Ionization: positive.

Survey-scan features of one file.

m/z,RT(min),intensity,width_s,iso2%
481.930,6.44,8.9e3,2,-
341.301,6.44,6.5e3,10,-
252.643,6.44,6.1e3,2,-
251.645,6.44,2.8e4,4,-
308.294,6.44,2.2e4,3,-
539.279,6.44,1.3e4,3,-
531.290,6.44,7.1e3,3,-
426.731,6.44,6.5e3,2,-
644.256,6.44,6.2e3,4,-
372.346,6.44,6.1e3,4,-
512.318,6.45,1.6e4,4,-
314.644,6.45,7.5e3,5,-
419.251,6.45,7.5e3,5,-
322.631,6.45,1.7e4,10,-
497.249,6.45,1.6e4,4,-
470.288,6.45,1.3e4,3,-
778.929,6.45,6.5e3,3,-
738.947,6.45,6.0e3,3,-
489.773,6.45,5.3e3,3,-
758.423,6.46,1.0e4,3,-
422.299,6.46,1.0e4,4,-
590.333,6.46,9.0e3,7,-
939.565,6.46,8.9e3,3,29
373.870,6.46,8.0e3,3,-
529.295,6.46,5.2e3,3,-
917.596,6.46,1.7e4,3,-
533.339,6.46,1.2e4,2,-
373.877,6.46,8.4e3,4,-
625.454,6.47,3.6e4,3,-
524.157,6.47,3.5e4,3,-
802.001,6.47,1.6e4,3,-
526.892,6.47,1.5e4,3,-
528.363,6.47,1.0e4,6,-
999.600,6.47,9.7e3,2,-
240.099,6.47,9.0e3,5,-
552.322,6.47,8.1e3,5,-
550.317,6.47,7.3e3,4,-
290.157,6.47,6.4e3,5,-
284.295,6.47,3.6e4,4,-
717.945,6.47,3.3e4,3,-
417.238,6.47,3.1e4,4,-
184.073,6.47,2.3e4,4,-
364.260,6.47,2.1e4,3,-
508.288,6.47,1.6e4,3,-
533.845,6.47,1.3e4,3,-
477.779,6.47,1.2e4,4,-
395.255,6.47,1.0e4,4,-
247.630,6.47,9.9e3,5,-
759.970,6.47,9.7e3,3,-
981.612,6.47,9.4e3,3,32
770.959,6.47,9.4e3,3,-
509.286,6.47,8.3e3,3,-
271.650,6.47,8.0e3,5,-
499.531,6.47,7.5e3,2,-
280.959,6.47,7.4e3,4,-
501.296,6.47,6.4e3,2,-
709.957,6.47,6.3e3,3,-
442.316,6.47,5.9e3,4,-
288.642,6.47,5.8e3,3,-
506.794,6.47,5.7e3,4,-
374.202,6.47,5.5e3,4,-
715.898,6.47,5.5e3,4,-
660.531,6.47,5.2e3,3,-
456.219,6.48,3.2e4,5,-
875.586,6.48,2.4e4,3,14
474.229,6.48,2.0e4,4,-
230.638,6.48,1.4e4,5,-
737.418,6.48,1.4e4,3,-
510.287,6.48,1.3e4,3,-
518.776,6.48,1.3e4,3,-
507.286,6.48,9.8e3,4,-
460.497,6.48,9.2e3,3,-
897.557,6.48,9.2e3,3,31
728.933,6.48,9.0e3,3,-
290.640,6.48,8.1e3,3,-
442.454,6.48,7.0e3,2,-
998.091,6.48,6.6e3,3,-
441.051,6.48,6.0e3,2,-
506.786,6.48,5.1e3,2,-
251.152,6.48,1.3e4,4,-
494.217,6.48,1.3e4,4,40
476.745,6.48,1.1e4,4,-
451.210,6.48,9.5e3,5,-
449.784,6.48,9.5e3,4,-
415.192,6.48,6.5e3,4,-
990.099,6.48,5.9e3,3,-
695.392,6.48,5.3e3,3,-
260.658,6.49,1.6e4,2,-
522.250,6.49,2.1e4,6,-
506.276,6.49,1.3e4,5,-
623.297,6.49,1.2e4,9,-
544.761,6.50,8.6e3,3,-
644.263,6.50,6.1e3,5,-
530.322,6.50,7.3e3,3,-
327.288,6.50,7.3e3,4,-
314.640,6.50,6.3e3,5,-
626.377,6.50,5.2e3,6,-
321.209,6.51,1.9e4,2,-
198.939,6.51,1.4e4,1,-
231.909,6.51,9.9e3,1,-
151.033,6.51,8.4e3,1,-
101.951,6.51,8.1e3,1,-
167.987,6.51,5.4e3,59,-
629.313,6.52,2.1e4,4,-
548.374,6.52,1.0e4,4,-
572.371,6.52,2.4e4,3,-
594.352,6.52,1.0e4,3,-
489.359,6.52,7.1e3,41,-
363.317,6.52,5.6e3,4,-
246.125,6.52,5.3e3,9,-
480.533,6.53,2.4e4,3,-
414.358,6.53,1.3e4,4,-
300.992,6.53,7.4e3,5,-
519.262,6.53,6.5e3,3,-
301.141,6.54,5.3e3,5,-
406.274,6.54,2.0e4,4,-
533.386,6.54,9.6e3,8,-
406.279,6.55,2.1e4,3,-
361.234,6.55,1.8e4,30,-
383.406,6.55,6.3e3,2,-
81.522,6.55,2.0e4,32,-
399.177,6.55,8.2e3,3,-
283.265,6.55,6.2e3,3,-
411.090,6.56,6.7e3,3,29
605.546,6.56,5.8e3,5,-
435.286,6.56,1.2e4,28,-
143.996,6.56,1.1e4,30,-
428.336,6.56,6.4e3,14,-
97.992,6.57,2.2e4,30,-
274.653,6.57,1.6e4,4,-
61.008,6.57,7.2e3,25,-
562.243,6.57,6.6e3,9,-
112.978,6.58,6.9e3,31,-
512.306,6.60,1.2e4,3,-
518.321,6.61,7.8e3,4,-
414.361,6.61,3.8e4,2,-
358.367,6.61,5.7e3,3,-
465.921,6.62,1.1e4,3,-
502.764,6.62,9.7e3,3,-
494.270,6.62,6.2e3,2,-
532.382,6.62,3.1e4,1,-
243.647,6.62,2.8e4,4,-
443.247,6.62,2.5e4,4,-
482.233,6.62,2.3e4,4,-
965.561,6.62,1.6e4,3,21
446.301,6.62,1.3e4,4,-
565.254,6.62,1.2e4,5,-
475.292,6.62,1.0e4,3,-
390.276,6.62,7.5e3,5,-
632.217,6.62,5.5e3,11,-
252.136,6.63,3.6e4,5,-
441.208,6.63,1.8e4,4,-
310.310,6.63,1.5e4,4,-
520.234,6.63,1.4e4,5,46
525.307,6.63,1.2e4,4,-
244.146,6.63,1.1e4,3,-
272.662,6.63,8.2e3,3,-
273.663,6.63,2.6e4,4,-
528.341,6.63,1.5e4,3,-
485.277,6.63,1.0e4,3,-
505.320,6.63,7.6e3,3,-
586.323,6.63,7.3e3,3,-
293.662,6.64,2.6e4,4,-
468.531,6.64,1.3e4,3,-
507.358,6.64,9.9e3,3,-
485.785,6.64,5.4e3,3,-
309.278,6.64,2.6e4,3,-
450.296,6.65,1.8e4,4,-
463.214,6.65,9.4e3,4,-
490.288,6.65,1.6e4,4,-
254.131,6.65,5.4e3,3,-
375.247,6.66,5.4e3,3,-
473.266,6.66,6.8e3,5,-
736.481,6.67,8.4e3,4,-
510.585,6.67,2.5e4,3,-
594.306,6.67,1.3e4,3,-
283.661,6.67,8.8e3,3,-
316.630,6.67,5.5e3,3,-
506.311,6.69,1.3e4,1,-
125.087,6.69,5.4e3,3,-
692.456,6.69,7.2e3,5,-
305.268,6.70,3.0e4,4,6
371.276,6.70,2.5e4,4,-
350.326,6.70,3.0e4,4,-
151.096,6.70,7.8e3,4,-
461.227,6.70,5.4e3,3,-
293.611,6.71,7.0e3,5,-
343.224,6.71,5.2e3,4,-
252.139,6.72,2.4e4,4,-
483.288,6.72,2.0e4,4,-
464.818,6.72,2.0e4,3,-
228.233,6.72,1.2e4,4,-
465.815,6.72,8.4e3,3,-
465.709,6.72,7.6e3,3,-
244.146,6.72,6.1e3,6,-
394.351,6.72,6.1e3,3,-
426.357,6.73,8.7e3,4,-
477.289,6.73,8.3e3,4,-
648.428,6.73,6.3e3,5,-
447.219,6.73,1.1e4,5,-
490.262,6.73,1.1e4,3,-
394.360,6.73,6.7e3,3,-
648.436,6.73,6.4e3,4,-
280.300,6.73,5.5e3,1,-
474.293,6.74,2.4e4,5,-
452.530,6.74,1.7e4,3,-
506.360,6.74,1.5e4,4,-
246.132,6.74,8.2e3,8,-
634.453,6.75,6.1e3,4,-
590.422,6.76,7.2e3,5,-
158.028,6.77,2.5e4,87,-
142.977,6.78,2.0e4,30,-
494.323,6.78,1.3e4,4,-
128.018,6.78,6.1e3,30,-
349.273,6.78,2.3e4,4,-
512.308,6.78,1.3e4,4,-
546.401,6.78,7.3e3,6,-
184.002,6.79,7.6e3,20,-
485.231,6.79,6.4e3,3,-
239.966,6.79,5.6e3,22,-
536.370,6.80,2.5e4,5,-
167.013,6.80,8.3e3,30,-
533.386,6.81,9.0e3,17,-
644.374,6.81,8.8e3,5,-
110.008,6.81,1.2e4,30,-
537.344,6.81,1.1e4,4,-
255.944,6.81,6.2e3,29,-
287.662,6.81,5.0e3,4,-
360.361,6.82,1.1e4,3,-
217.107,6.82,5.6e3,3,-
375.250,6.82,5.4e3,4,-
134.117,6.83,5.2e3,31,-
245.635,6.84,3.8e4,3,-
428.584,6.84,3.8e4,3,-
280.300,6.84,9.7e3,3,-
428.745,6.84,5.7e3,2,-
452.530,6.85,3.7e4,3,-
450.354,6.85,3.2e4,3,-
447.218,6.85,1.8e4,4,-
491.258,6.85,6.2e3,3,-
470.232,6.85,6.0e3,4,-
523.235,6.85,6.9e3,8,-
262.123,6.85,5.4e3,3,-
574.387,6.85,5.1e3,3,-
313.273,6.86,1.1e4,7,-
507.267,6.86,7.7e3,7,-
449.282,6.86,2.3e4,13,-
494.355,6.87,8.3e3,2,-
521.286,6.87,5.2e3,3,-
520.271,6.88,2.5e4,4,-
477.229,6.88,1.7e4,4,-
482.546,6.88,1.2e4,3,-
260.641,6.88,3.8e4,4,-
476.370,6.88,1.2e4,3,-
454.605,6.89,9.1e3,2,-
490.328,6.89,1.3e4,4,-
522.328,6.89,6.0e3,2,-
631.328,6.89,5.1e3,3,-
562.323,6.90,8.6e3,3,-
524.602,6.90,2.3e4,3,-
608.322,6.90,1.6e4,4,9
184.073,6.90,1.0e4,3,-
323.639,6.90,7.2e3,4,-
240.099,6.90,6.1e3,4,-
506.358,6.90,5.1e3,4,-
61.009,6.91,6.2e3,10,-
450.288,6.91,5.2e3,14,-
312.361,6.91,7.6e3,3,-
290.669,6.91,6.1e3,3,-
184.985,6.93,7.2e3,29,-
217.107,6.93,6.5e3,3,-
400.377,6.93,5.1e3,3,-
184.003,6.94,6.2e3,4,-
627.534,6.95,6.1e3,30,-
478.329,6.96,2.1e4,4,-
225.911,6.96,1.1e4,22,-
115.963,6.96,8.3e3,33,-
309.204,6.96,1.3e4,3,-
185.115,6.96,5.8e3,23,-
217.104,6.97,6.8e3,13,-
125.085,6.98,7.8e3,19,-
548.294,6.98,6.6e3,3,-
481.406,6.98,5.4e3,4,-
367.320,6.98,5.9e3,4,-
480.404,6.99,1.9e4,4,-
285.241,6.99,8.9e3,4,-
441.186,6.99,6.9e3,3,-
572.368,7.00,2.3e4,2,-
628.381,7.00,2.0e4,4,9
782.562,7.00,1.6e4,2,-
725.553,7.00,1.4e4,2,-
448.291,7.00,1.2e4,3,-
780.547,7.00,9.1e3,2,-
588.256,7.00,8.1e3,3,-
583.264,7.00,8.1e3,3,-
302.616,7.00,7.3e3,4,-
727.569,7.00,6.1e3,2,-
810.591,7.00,5.4e3,2,-
808.583,7.00,5.4e3,3,-
269.643,7.00,3.2e4,4,-
566.276,7.00,2.2e4,3,-
518.255,7.00,1.8e4,5,-
512.283,7.00,9.5e3,3,-
529.255,7.00,9.0e3,3,-
279.612,7.00,7.0e3,5,-
411.765,7.00,5.2e3,3,-
338.342,7.01,9.4e3,1,-
151.033,7.01,8.2e3,1,-
538.244,7.02,3.4e4,4,41
421.270,7.02,1.8e4,4,-
760.926,7.02,1.3e4,3,-
443.252,7.02,6.1e3,6,-
464.534,7.02,3.2e4,3,-
985.610,7.02,2.1e4,3,27
261.650,7.02,1.6e4,3,-
500.244,7.02,1.5e4,5,-
290.140,7.02,1.1e4,4,-
370.366,7.02,9.3e3,4,-
252.653,7.02,8.8e3,3,-
271.980,7.02,7.3e3,3,-
940.525,7.02,7.3e3,2,-
487.910,7.02,7.1e3,2,-
958.536,7.02,6.4e3,3,-
502.796,7.02,6.1e3,3,-
485.153,7.02,5.7e3,2,-
486.781,7.03,7.4e3,3,-
459.217,7.03,7.0e3,4,-
781.950,7.04,9.2e3,4,-
531.308,7.04,1.9e4,3,-
491.793,7.04,6.3e3,4,-
514.333,7.05,3.2e4,3,-
528.913,7.05,1.4e4,3,-
541.292,7.05,1.2e4,4,-
468.439,7.05,9.8e3,4,-
500.800,7.05,9.1e3,4,-
530.142,7.05,8.4e3,1,-
282.673,7.05,3.1e4,4,-
184.073,7.05,1.9e4,4,-
294.188,7.05,1.5e4,4,-
533.306,7.05,8.0e3,3,-
794.989,7.05,8.0e3,3,-
442.387,7.05,5.8e3,3,-
375.212,7.05,5.7e3,4,-
527.600,7.05,5.4e3,3,-
290.664,7.06,3.4e4,4,-
805.019,7.06,2.1e4,3,-
552.333,7.06,1.8e4,3,-
530.376,7.06,1.6e4,4,-
311.164,7.06,1.0e4,4,-
839.522,7.06,7.6e3,3,-
283.664,7.06,7.5e3,4,-
797.038,7.06,5.5e3,2,-
272.659,7.06,5.2e3,2,-
535.357,7.06,1.6e4,4,-
808.028,7.06,1.2e4,3,-
554.336,7.06,1.2e4,3,-
303.192,7.06,8.6e3,4,-
375.217,7.06,6.2e3,4,-
546.778,7.07,3.2e4,4,-
592.347,7.07,1.3e4,5,22
396.382,7.07,1.0e4,3,-
546.899,7.07,1.0e4,2,-
303.195,7.07,7.6e3,4,-
585.831,7.07,5.3e3,3,-
625.313,7.07,1.6e4,4,-
647.287,7.07,1.0e4,5,-
291.168,7.07,1.0e4,5,-
626.303,7.07,1.0e4,4,-
630.303,7.07,5.5e3,5,-
631.328,7.08,3.0e4,3,4
646.275,7.08,2.3e4,6,-
323.639,7.08,1.6e4,5,-
614.336,7.08,9.5e3,4,-
315.649,7.08,7.3e3,4,-
332.627,7.08,7.1e3,5,-
735.415,7.08,5.7e3,4,-
84.960,7.12,1.3e4,8,-
503.243,7.12,8.7e3,4,-
530.322,7.13,3.5e4,3,-
273.650,7.13,1.6e4,3,-
367.320,7.13,1.5e4,4,-
598.370,7.13,1.0e4,4,-
508.572,7.13,7.9e3,3,-
311.257,7.14,1.4e4,3,-
475.281,7.14,9.6e3,6,-
339.287,7.14,7.9e3,7,-
403.285,7.14,7.3e3,3,-
425.267,7.14,1.6e4,3,-
237.222,7.14,9.9e3,4,-
184.112,7.14,9.2e3,4,-
214.917,7.14,8.6e3,7,-
134.117,7.14,5.1e3,8,-
550.628,7.15,1.8e4,3,-
413.219,7.15,1.1e4,3,-
329.267,7.15,8.5e3,3,-
184.986,7.15,8.1e3,8,-
294.670,7.15,3.4e4,4,-
125.083,7.15,8.7e3,6,-
634.338,7.15,8.2e3,3,-
110.009,7.15,8.1e3,8,-
